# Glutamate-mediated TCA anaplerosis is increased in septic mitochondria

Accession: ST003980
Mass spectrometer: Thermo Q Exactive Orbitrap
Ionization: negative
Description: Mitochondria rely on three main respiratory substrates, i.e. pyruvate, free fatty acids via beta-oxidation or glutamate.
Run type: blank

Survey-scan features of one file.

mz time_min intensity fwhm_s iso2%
125.097 27.59 1.6e6 15 -
243.161 27.59 1.1e6 6 -
299.271 27.59 1.0e6 68 -
142.124 27.59 7.5e5 9 -
332.272 27.59 2.4e5 9 -
457.416 27.59 2.1e5 23 -
326.327 27.59 2.1e5 55 -
355.225 27.59 1.6e5 6 -
444.390 27.60 2.2e5 67 -
268.193 27.61 1.3e6 6 -
201.150 27.61 6.7e5 8 -
395.329 27.62 7.0e5 8 -
407.199 27.62 5.2e5 9 -
350.196 27.62 2.4e5 6 -
249.150 27.64 6.3e5 7 -
765.646 27.64 4.9e5 7 -
245.188 27.64 3.3e5 12 -
449.265 27.65 3.7e6 6 3
531.268 27.65 6.8e5 6 -
735.527 27.65 6.6e5 5 -
368.259 27.65 3.7e5 6 -
279.209 27.65 2.8e5 7 -
471.247 27.65 2.1e5 5 -
430.257 27.65 2.0e5 7 -
128.108 27.66 5.1e5 7 -
297.219 27.66 4.6e5 7 -
699.535 27.66 3.9e5 7 -
312.219 27.66 2.8e5 7 -
263.214 27.66 2.5e5 12 -
435.249 27.66 1.9e5 5 -
242.141 27.67 4.2e5 10 -
757.509 27.67 3.2e5 5 -
219.124 27.68 4.7e5 9 -
555.513 27.69 1.2e6 6 9
295.204 27.69 6.8e5 9 -
239.127 27.70 3.1e6 6 -
321.130 27.70 8.0e5 6 -
143.072 27.70 3.0e5 12 -
219.176 27.70 1.9e5 5 -
612.570 27.70 1.6e5 99 -
285.208 27.70 1.5e5 10 -
169.087 27.71 1.4e6 7 -
263.166 27.71 4.3e5 6 -
255.227 27.71 2.8e5 7 -
184.171 27.72 1.5e5 6 -
408.311 27.74 1.2e6 6 -
490.314 27.74 2.8e5 6 -
370.203 27.74 1.9e5 17 -
248.081 27.74 1.8e5 20 -
724.693 27.75 9.2e5 6 16
321.172 27.75 5.1e5 6 -
278.177 27.77 1.2e6 6 -
409.314 27.77 3.2e5 6 -
349.250 27.77 2.8e5 15 -
457.385 27.77 2.0e5 7 -
255.227 27.78 4.4e5 6 -
241.182 27.78 3.6e5 9 -
501.429 27.78 2.0e5 65 -
197.098 27.79 4.9e5 8 -
222.151 27.79 2.6e5 8 -
460.412 27.79 1.8e5 73 -
681.652 27.80 4.0e5 76 -
194.083 27.80 2.9e5 9 -
251.166 27.80 2.8e5 9 -
370.261 27.80 2.1e5 7 -
352.214 27.80 2.1e5 7 -
366.272 27.80 1.9e5 93 -
299.235 27.81 1.8e6 24 -
360.240 27.81 2.5e5 8 -
361.032 27.81 1.9e5 6 -
300.219 27.82 4.7e5 8 -
359.235 27.82 4.3e5 6 -
447.136 27.83 2.1e5 5 -
299.082 27.85 2.3e5 12 -
235.138 27.85 1.9e5 21 -
239.060 27.86 2.7e5 13 -
682.656 27.87 2.1e5 60 -
238.182 27.88 2.0e5 12 -
235.135 27.89 2.9e6 6 -
324.292 27.89 2.5e5 7 -
169.124 27.89 2.3e5 12 -
283.204 27.89 2.0e5 7 -
397.272 27.89 1.9e5 18 -
281.177 27.89 1.6e5 6 -
323.271 27.89 1.5e5 7 -
227.214 27.90 5.9e5 6 -
425.104 27.90 1.8e5 6 -
365.246 27.90 1.6e5 9 -
263.166 27.91 2.5e5 8 -
329.246 27.92 5.1e5 6 -
270.208 27.92 4.9e5 7 -
213.075 27.93 1.5e5 26 -
198.151 27.94 1.5e5 20 -
343.213 27.95 3.0e5 7 -
335.271 27.95 2.2e5 7 -
351.182 27.95 1.7e5 27 -
255.227 27.96 1.1e6 8 -
183.139 27.97 1.7e5 17 -
419.293 27.98 6.2e5 9 -
320.201 27.98 2.2e5 7 -
